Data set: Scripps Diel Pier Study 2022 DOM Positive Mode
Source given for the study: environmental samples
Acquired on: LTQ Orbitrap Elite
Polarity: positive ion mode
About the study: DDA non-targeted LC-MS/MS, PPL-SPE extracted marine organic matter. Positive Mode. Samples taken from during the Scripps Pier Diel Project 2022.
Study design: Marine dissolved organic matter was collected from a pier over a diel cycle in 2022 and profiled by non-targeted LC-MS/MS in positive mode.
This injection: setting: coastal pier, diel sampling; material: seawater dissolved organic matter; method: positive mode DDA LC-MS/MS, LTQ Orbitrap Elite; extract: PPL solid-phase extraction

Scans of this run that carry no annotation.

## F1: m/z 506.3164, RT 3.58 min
ms2 <- data.frame(mzs = c(59.950, 60.950, 71.086, 176.153, 192.100, 256.795, 285.982, 293.901, 332.704, 345.682, 415.486, 453.556, 465.253),
  intensities = c(61, 56, 66, 62, 67, 56, 67, 65, 63, 100, 56, 61, 57))

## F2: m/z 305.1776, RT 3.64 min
ms2 <- data.frame(mzs = c(66.915, 75.021, 78.999, 97.907, 143.160, 152.079, 159.937, 189.087, 206.976, 245.091, 247.106, 263.101, 263.142, 273.125, 287.104, 287.139, 287.179, 292.704),
  intensities = c(18, 16, 16, 16, 17, 17, 19, 16, 17, 100, 20, 20, 17, 42, 40, 87, 16, 18))

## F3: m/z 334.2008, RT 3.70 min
ms2 <- data.frame(mzs = c(316.189, 334.202),
  intensities = c(2, 100))

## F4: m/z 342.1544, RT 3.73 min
ms2 <- data.frame(mzs = c(98.105, 106.997, 172.939, 208.119, 212.874, 229.173, 247.036, 250.129, 256.189, 272.185, 274.200, 282.090, 295.231, 300.156, 324.163),
  intensities = c(11, 11, 11, 26, 11, 11, 12, 58, 43, 12, 47, 10, 11, 12, 100))

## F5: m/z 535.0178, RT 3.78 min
ms2 <- data.frame(mzs = c(60.090, 60.942, 67.909, 68.054, 72.887, 162.092, 200.861, 227.840, 263.853, 266.809, 374.017, 375.163, 390.661, 459.068, 502.183, 516.193, 517.186),
  intensities = c(32, 33, 43, 31, 38, 37, 37, 41, 40, 38, 45, 93, 37, 37, 61, 100, 80))

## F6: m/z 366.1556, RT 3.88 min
ms2 <- data.frame(mzs = c(322.092, 322.107, 322.139),
  intensities = c(2, 2, 100))

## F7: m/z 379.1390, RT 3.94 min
ms2 <- data.frame(mzs = c(67.055, 150.814, 245.217, 315.098, 320.115, 333.149, 343.093, 347.124, 347.159, 361.141, 361.175, 361.215, 364.026, 376.418),
  intensities = c(5, 6, 6, 5, 6, 10, 6, 14, 100, 17, 21, 11, 11, 5))

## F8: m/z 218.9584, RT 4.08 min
ms2 <- data.frame(mzs = c(150.077, 190.085, 191.082, 195.021, 200.947, 201.142, 203.085, 209.038, 210.148),
  intensities = c(68, 73, 58, 66, 66, 65, 75, 100, 60))

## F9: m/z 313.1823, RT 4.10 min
ms2 <- data.frame(mzs = c(120.080, 123.116, 141.036, 157.031, 159.047, 181.104, 191.106, 201.163, 209.099, 215.178, 225.094, 227.110, 235.151, 249.165, 251.181, 277.161, 295.172, 313.186),
  intensities = c(8, 13, 29, 35, 23, 9, 8, 8, 13, 8, 14, 21, 13, 16, 8, 14, 67, 100))

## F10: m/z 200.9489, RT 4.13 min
ms2 <- data.frame(mzs = c(172.953, 176.061, 177.069, 189.070, 191.086, 195.080, 200.947),
  intensities = c(4, 8, 60, 4, 2, 13, 100))

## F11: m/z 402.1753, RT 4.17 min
ms2 <- data.frame(mzs = c(108.940, 128.020, 152.043, 158.126, 222.150, 236.148, 248.164, 321.133, 339.144, 342.145, 349.129, 356.155, 366.169, 367.139, 370.141, 384.145, 384.190, 385.147),
  intensities = c(20, 21, 21, 23, 20, 100, 23, 66, 50, 40, 42, 66, 33, 37, 50, 100, 86, 37))

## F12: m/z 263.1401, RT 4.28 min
ms2 <- data.frame(mzs = c(152.070, 219.148, 231.148, 235.110, 263.138),
  intensities = c(2, 1, 2, 1, 100))

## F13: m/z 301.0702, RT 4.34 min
ms2 <- data.frame(mzs = c(286.047, 301.069),
  intensities = c(2, 100))

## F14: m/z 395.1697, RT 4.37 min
ms2 <- data.frame(mzs = c(75.040, 79.871, 121.043, 199.135, 209.998, 219.014, 317.150, 331.047, 363.120, 363.159, 367.125, 377.045, 377.132, 377.172, 377.248, 384.001, 393.282, 395.168),
  intensities = c(3, 3, 4, 15, 4, 4, 4, 10, 19, 6, 4, 4, 14, 8, 9, 8, 4, 100))

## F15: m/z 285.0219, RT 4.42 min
ms2 <- data.frame(mzs = c(108.043, 130.016, 153.072, 156.011, 224.164, 225.089, 225.128, 239.105, 239.141, 253.095, 257.117, 267.136, 267.204),
  intensities = c(9, 4, 2, 100, 37, 2, 3, 4, 3, 3, 4, 3, 9))

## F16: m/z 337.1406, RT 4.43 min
ms2 <- data.frame(mzs = c(217.097, 233.091, 241.097, 242.081, 244.097, 245.091, 259.107, 269.091, 270.076, 277.118, 287.102, 305.112, 305.145, 337.139),
  intensities = c(4, 3, 7, 5, 4, 100, 21, 3, 4, 14, 39, 43, 2, 75))

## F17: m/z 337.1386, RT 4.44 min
ms2 <- data.frame(mzs = c(217.097, 226.086, 233.092, 241.097, 242.080, 244.097, 245.091, 259.107, 269.091, 270.076, 277.118, 287.102, 291.134, 305.112, 319.131, 337.140),
  intensities = c(5, 3, 3, 8, 6, 5, 100, 22, 2, 6, 16, 42, 2, 45, 2, 89))

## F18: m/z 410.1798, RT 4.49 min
ms2 <- data.frame(mzs = c(165.092, 181.087, 201.938, 247.096, 257.154, 337.107, 339.162, 351.159, 365.140, 365.174, 365.212, 375.154, 376.151, 379.150, 379.261, 393.171, 393.206, 393.244),
  intensities = c(29, 35, 33, 35, 37, 27, 28, 53, 44, 45, 27, 43, 41, 90, 70, 100, 52, 50))

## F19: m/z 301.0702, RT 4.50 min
ms2 <- data.frame(mzs = c(286.047, 301.070),
  intensities = c(2, 100))

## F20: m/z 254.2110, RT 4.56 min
ms2 <- data.frame(mzs = c(84.080, 148.030, 158.015, 172.030, 182.015, 196.030, 206.015, 254.210),
  intensities = c(1, 1, 1, 1, 3, 1, 1, 100))

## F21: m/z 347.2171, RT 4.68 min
ms2 <- data.frame(mzs = c(192.174, 286.033, 315.097, 315.132, 319.165, 329.146, 329.186),
  intensities = c(100, 49, 49, 66, 54, 73, 66))

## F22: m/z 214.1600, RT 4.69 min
ms2 <- data.frame(mzs = c(189.070, 194.061, 214.159),
  intensities = c(1, 1, 100))

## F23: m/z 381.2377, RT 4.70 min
ms2 <- data.frame(mzs = c(59.918, 72.940, 92.988, 105.070, 121.911, 148.982, 219.015, 246.185, 283.082, 381.239),
  intensities = c(7, 6, 6, 11, 7, 7, 6, 22, 7, 100))

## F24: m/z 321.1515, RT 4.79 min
ms2 <- data.frame(mzs = c(129.036, 171.117, 247.110, 261.124, 277.163, 279.132, 289.119, 293.118, 293.153, 303.136, 321.151),
  intensities = c(3, 1, 1, 1, 1, 2, 1, 1, 1, 1, 100))

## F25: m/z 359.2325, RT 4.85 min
ms2 <- data.frame(mzs = c(107.085, 122.096, 133.101, 135.080, 136.112, 149.095, 160.111, 161.095, 164.106, 176.106, 178.122, 196.132, 205.133, 223.145, 312.194, 341.222, 342.205, 359.235),
  intensities = c(4, 1, 2, 8, 2, 3, 2, 4, 3, 2, 2, 2, 18, 1, 3, 4, 4, 100))

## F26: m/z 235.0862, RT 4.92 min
ms2 <- data.frame(mzs = c(223.049, 235.086),
  intensities = c(1, 100))

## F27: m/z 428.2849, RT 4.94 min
ms2 <- data.frame(mzs = c(60.958, 61.888, 94.990, 98.035, 146.837, 192.102, 196.098, 201.988, 226.075, 230.153, 244.041, 262.771, 368.157, 392.205, 396.161, 410.168, 410.268, 428.290),
  intensities = c(2, 2, 2, 2, 2, 2, 2, 2, 2, 2, 2, 2, 2, 3, 3, 4, 5, 100))

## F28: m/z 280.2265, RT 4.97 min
ms2 <- data.frame(mzs = c(236.025, 260.025, 264.019, 278.035, 280.226),
  intensities = c(1, 1, 1, 1, 100))

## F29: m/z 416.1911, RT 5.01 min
ms2 <- data.frame(mzs = c(94.119, 107.125, 175.112, 192.139, 193.123, 245.867, 248.049, 291.195, 398.163),
  intensities = c(26, 24, 60, 25, 83, 26, 30, 100, 44))

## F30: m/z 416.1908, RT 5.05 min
ms2 <- data.frame(mzs = c(52.993, 82.038, 146.096, 172.007, 203.118, 219.747, 226.005, 307.670, 318.278, 356.145, 398.165),
  intensities = c(35, 46, 45, 45, 48, 48, 43, 44, 100, 49, 83))

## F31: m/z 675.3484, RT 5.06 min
ms2 <- data.frame(mzs = c(75.037, 139.076, 176.106, 177.109, 206.116, 207.120, 234.112, 265.958, 335.800, 422.927, 426.251, 476.860, 506.964, 542.492, 554.307, 601.346, 602.350, 675.346),
  intensities = c(4, 1, 23, 5, 2, 1, 4, 1, 1, 1, 1, 1, 1, 1, 1, 23, 22, 100))

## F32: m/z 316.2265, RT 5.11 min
ms2 <- data.frame(mzs = c(300.062, 316.226),
  intensities = c(1, 100))

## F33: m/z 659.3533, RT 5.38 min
ms2 <- data.frame(mzs = c(63.027, 80.964, 86.057, 176.106, 177.111, 206.117, 234.113, 267.991, 301.676, 410.234, 459.142, 482.386, 532.141, 585.351, 586.355, 587.363, 649.190, 659.351),
  intensities = c(1, 1, 1, 17, 3, 3, 3, 1, 1, 1, 1, 1, 1, 20, 15, 2, 1, 100))

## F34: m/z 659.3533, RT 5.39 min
ms2 <- data.frame(mzs = c(65.039, 176.106, 177.111, 206.117, 234.112, 410.230, 585.222, 585.351, 586.355, 659.352),
  intensities = c(1, 18, 2, 3, 2, 1, 1, 21, 9, 100))

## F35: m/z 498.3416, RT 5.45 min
ms2 <- data.frame(mzs = c(68.050, 86.060, 95.085, 96.080, 114.091, 116.961, 151.075, 284.223, 292.229, 410.232, 444.315, 462.320, 480.331, 498.346),
  intensities = c(2, 77, 2, 9, 79, 2, 5, 3, 2, 4, 4, 11, 17, 100))

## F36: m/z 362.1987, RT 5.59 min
ms2 <- data.frame(mzs = c(298.201),
  intensities = c(100))

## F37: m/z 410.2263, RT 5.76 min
ms2 <- data.frame(mzs = c(154.086, 164.107, 236.164, 310.173, 372.252, 373.256, 410.227),
  intensities = c(1, 1, 1, 1, 1, 1, 100))

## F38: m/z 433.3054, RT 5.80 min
ms2 <- data.frame(mzs = c(139.076, 149.096, 152.859, 156.102, 160.961, 170.117, 194.118, 196.134, 203.144, 220.169, 261.197, 302.017, 383.158, 395.191, 401.166, 415.181, 415.295, 433.309),
  intensities = c(1, 2, 1, 4, 1, 7, 2, 3, 2, 1, 2, 3, 1, 3, 1, 3, 23, 100))

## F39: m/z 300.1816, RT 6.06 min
ms2 <- data.frame(mzs = c(154.041, 214.063, 226.129, 240.105, 240.144, 244.102, 254.122, 254.159, 258.153, 264.251, 265.142, 272.127, 272.168, 282.113, 282.153, 283.153, 285.127, 287.999),
  intensities = c(100, 78, 40, 56, 59, 35, 69, 57, 44, 41, 44, 42, 49, 66, 89, 87, 39, 52))

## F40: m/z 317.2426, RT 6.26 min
ms2 <- data.frame(mzs = c(198.184, 243.098, 243.136, 253.121, 257.127, 257.153, 271.129, 271.168, 281.153, 285.123, 289.152, 299.129, 299.164, 302.041, 317.238),
  intensities = c(100, 2, 4, 2, 10, 4, 4, 6, 2, 9, 3, 4, 8, 4, 2))

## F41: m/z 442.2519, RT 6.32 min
ms2 <- data.frame(mzs = c(316.117, 317.120, 408.229, 409.232, 410.226, 411.229, 442.253),
  intensities = c(9, 3, 3, 45, 100, 14, 4))

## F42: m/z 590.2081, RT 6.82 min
ms2 <- data.frame(mzs = c(136.111, 137.115, 166.122, 178.122, 196.133, 197.136, 590.204),
  intensities = c(23, 2, 3, 2, 100, 13, 3))

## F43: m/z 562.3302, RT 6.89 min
ms2 <- data.frame(mzs = c(102.054, 154.122, 156.101, 157.105, 452.273, 470.283, 487.300, 488.293, 489.295, 508.298, 525.315, 526.310, 527.311, 543.326, 544.321, 545.323, 562.331),
  intensities = c(1, 1, 6, 1, 1, 2, 2, 15, 2, 1, 1, 5, 1, 3, 19, 3, 100))

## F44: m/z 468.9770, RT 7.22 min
ms2 <- data.frame(mzs = c(169.013, 174.067, 175.075, 176.078, 186.015, 300.971, 324.061, 326.950, 342.072, 468.976),
  intensities = c(6, 13, 6, 1, 2, 1, 1, 1, 1, 100))

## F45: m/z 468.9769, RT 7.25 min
ms2 <- data.frame(mzs = c(169.013, 174.067, 175.075, 186.015, 300.971, 326.950, 342.072, 468.976),
  intensities = c(5, 10, 5, 2, 1, 1, 1, 100))

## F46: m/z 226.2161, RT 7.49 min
ms2 <- data.frame(mzs = c(226.077, 226.130, 226.164, 226.176, 226.183, 226.216, 226.256),
  intensities = c(29, 1, 1, 1, 1, 100, 1))

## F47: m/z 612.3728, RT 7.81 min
ms2 <- data.frame(mzs = c(95.085, 96.044, 121.101, 155.069, 159.116, 165.091, 200.091, 218.101, 268.155, 281.174, 286.164, 300.178, 374.178, 382.257, 520.362, 576.350, 594.361, 612.379),
  intensities = c(8, 11, 10, 10, 7, 15, 7, 11, 8, 9, 56, 19, 11, 10, 29, 22, 100, 52))

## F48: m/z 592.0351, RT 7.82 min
ms2 <- data.frame(mzs = c(96.080, 240.114, 258.124, 260.121, 336.129, 336.171, 354.137, 356.136, 372.106, 372.148, 374.145, 411.980, 429.990, 452.071, 454.070, 556.070, 574.024, 592.034),
  intensities = c(5, 5, 26, 4, 2, 2, 6, 2, 2, 100, 40, 4, 5, 3, 7, 3, 8, 54))

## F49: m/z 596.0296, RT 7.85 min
ms2 <- data.frame(mzs = c(96.080, 204.137, 258.125, 259.128, 260.122, 261.124, 356.134, 372.148, 373.151, 374.145, 375.148, 376.143, 377.145, 413.977, 431.986, 456.068, 578.020, 596.030),
  intensities = c(7, 3, 19, 7, 18, 4, 7, 25, 24, 100, 32, 37, 4, 3, 4, 8, 8, 57))

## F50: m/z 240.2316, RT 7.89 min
ms2 <- data.frame(mzs = c(183.174, 240.231),
  intensities = c(1, 100))

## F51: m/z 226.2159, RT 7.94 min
ms2 <- data.frame(mzs = c(226.078, 226.130, 226.164, 226.176, 226.183, 226.216, 226.256),
  intensities = c(17, 1, 1, 1, 1, 100, 1))

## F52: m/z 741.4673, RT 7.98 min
ms2 <- data.frame(mzs = c(58.065, 72.901, 78.931, 90.951, 176.230, 183.124, 185.953, 192.091, 226.212, 284.997, 361.199, 427.342, 479.986, 681.458, 682.443, 739.706, 741.467),
  intensities = c(17, 19, 18, 19, 19, 20, 20, 18, 30, 20, 20, 19, 22, 21, 37, 19, 100))

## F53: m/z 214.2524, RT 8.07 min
ms2 <- data.frame(mzs = c(213.069, 213.106, 214.075, 214.124, 214.158, 214.252),
  intensities = c(76, 1, 60, 2, 2, 100))

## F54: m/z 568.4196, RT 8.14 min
ms2 <- data.frame(mzs = c(104.106, 156.101, 184.073, 240.158, 267.194, 284.221, 294.208, 312.216, 460.304, 462.148, 488.356, 490.392, 504.334, 508.399, 514.387, 532.398, 550.409, 568.422),
  intensities = c(6, 12, 14, 3, 3, 6, 5, 19, 6, 5, 9, 3, 3, 3, 8, 40, 70, 100))

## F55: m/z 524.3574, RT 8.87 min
ms2 <- data.frame(mzs = c(161.132, 361.235, 524.357),
  intensities = c(1, 1, 100))

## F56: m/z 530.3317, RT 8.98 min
ms2 <- data.frame(mzs = c(81.069, 95.085, 107.085, 115.075, 132.064, 133.101, 135.080, 163.074, 165.091, 171.116, 270.206, 271.210, 368.033, 414.341, 432.345, 450.320, 494.103, 498.381),
  intensities = c(3, 3, 3, 3, 3, 3, 3, 3, 3, 3, 4, 3, 4, 3, 100, 4, 3, 3))

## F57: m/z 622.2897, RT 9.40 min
ms2 <- data.frame(mzs = c(156.101, 432.263, 488.283, 506.301, 524.214, 524.245, 524.311, 525.314, 586.263, 604.277, 622.286),
  intensities = c(4, 2, 2, 11, 3, 3, 100, 9, 3, 6, 35))

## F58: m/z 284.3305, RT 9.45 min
ms2 <- data.frame(mzs = c(172.065, 228.131, 284.330),
  intensities = c(4, 1, 100))

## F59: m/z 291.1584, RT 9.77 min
ms2 <- data.frame(mzs = c(95.085, 109.100, 121.100, 135.117, 149.096, 165.127, 191.143, 231.136, 231.174, 259.168, 263.142, 271.017, 273.184, 273.222, 281.036, 285.033, 289.028, 291.157),
  intensities = c(1, 1, 1, 1, 1, 1, 1, 1, 1, 1, 1, 1, 1, 1, 1, 1, 1, 100))

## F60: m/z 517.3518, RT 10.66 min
ms2 <- data.frame(mzs = c(81.069, 95.085, 107.085, 109.101, 113.096, 121.101, 123.116, 127.111, 133.101, 135.116, 159.116, 161.132, 265.142, 279.231, 317.175, 319.189, 499.340, 517.356),
  intensities = c(28, 32, 35, 99, 41, 44, 86, 55, 30, 30, 41, 29, 100, 33, 39, 95, 55, 75))

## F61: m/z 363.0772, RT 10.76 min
ms2 <- data.frame(mzs = c(362.082, 362.996, 363.020, 363.040, 363.077, 363.233, 363.327),
  intensities = c(14, 1, 1, 2, 100, 1, 1))

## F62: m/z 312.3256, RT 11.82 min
ms2 <- data.frame(mzs = c(54.066, 60.990, 73.028, 79.031, 92.007, 102.014, 104.119, 116.975, 121.833, 133.086, 152.073, 164.830, 168.021, 239.150, 256.230, 309.073, 312.327),
  intensities = c(3, 3, 3, 3, 4, 3, 3, 3, 3, 4, 4, 4, 3, 4, 3, 5, 100))

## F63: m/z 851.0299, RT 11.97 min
ms2 <- data.frame(mzs = c(117.922, 136.871, 199.076, 488.961, 490.271, 490.962, 505.970, 506.967, 507.971, 508.968, 529.983, 531.981, 560.872, 619.827, 673.551, 731.545, 758.924, 851.029),
  intensities = c(4, 4, 4, 9, 5, 11, 16, 100, 7, 93, 31, 23, 4, 4, 5, 5, 5, 58))

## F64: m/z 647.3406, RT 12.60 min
ms2 <- data.frame(mzs = c(71.926, 72.037, 527.390, 528.394, 647.339),
  intensities = c(5, 2, 3, 1, 100))

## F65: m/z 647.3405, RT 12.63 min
ms2 <- data.frame(mzs = c(71.927, 72.038, 527.389, 528.395, 647.339),
  intensities = c(5, 2, 3, 1, 100))

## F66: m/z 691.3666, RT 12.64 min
ms2 <- data.frame(mzs = c(76.929, 571.416, 572.419, 691.365),
  intensities = c(2, 3, 1, 100))

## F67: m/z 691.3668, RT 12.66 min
ms2 <- data.frame(mzs = c(76.930, 571.416, 572.418, 691.365),
  intensities = c(2, 3, 1, 100))

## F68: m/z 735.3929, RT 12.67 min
ms2 <- data.frame(mzs = c(615.442, 616.448, 735.391),
  intensities = c(2, 1, 100))

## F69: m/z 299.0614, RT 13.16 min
ms2 <- data.frame(mzs = c(103.881, 162.997, 177.118, 202.035, 203.899, 271.791, 282.278),
  intensities = c(4, 5, 5, 8, 5, 4, 100))

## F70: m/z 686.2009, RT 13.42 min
ms2 <- data.frame(mzs = c(91.057, 114.073, 167.055, 225.042, 239.094, 240.095, 241.091, 299.061, 300.063, 301.058, 355.067, 356.069, 357.067, 359.027, 360.028, 361.025, 420.991, 431.083),
  intensities = c(43, 16, 42, 23, 53, 17, 21, 22, 9, 14, 30, 19, 33, 97, 47, 100, 13, 11))

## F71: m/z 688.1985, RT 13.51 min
ms2 <- data.frame(mzs = c(91.057, 114.073, 167.055, 169.052, 225.042, 226.042, 227.039, 239.094, 240.095, 241.091, 357.067, 358.067, 359.027, 359.065, 360.028, 361.025, 362.024, 363.023),
  intensities = c(38, 17, 29, 13, 14, 11, 14, 33, 17, 25, 25, 13, 31, 13, 32, 100, 40, 36))

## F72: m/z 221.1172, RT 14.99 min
ms2 <- data.frame(mzs = c(133.101, 137.059, 147.080, 161.060, 161.095, 161.132, 163.075, 165.054, 175.075, 175.111, 179.070, 179.106, 193.086, 193.122, 203.069, 203.105, 203.143, 221.114),
  intensities = c(7, 5, 7, 8, 14, 4, 5, 10, 8, 16, 4, 14, 7, 5, 9, 16, 5, 100))

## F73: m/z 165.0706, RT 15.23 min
ms2 <- data.frame(mzs = c(105.069, 109.064, 109.101, 119.085, 123.080, 137.059, 137.095, 141.064, 147.044, 147.080, 165.069),
  intensities = c(1, 1, 1, 1, 1, 2, 2, 1, 1, 3, 100))

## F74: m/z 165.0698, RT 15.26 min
ms2 <- data.frame(mzs = c(109.065, 109.101, 119.085, 123.044, 123.080, 137.059, 137.095, 141.065, 147.043, 147.080, 165.069),
  intensities = c(1, 1, 1, 1, 2, 2, 2, 1, 1, 2, 100))
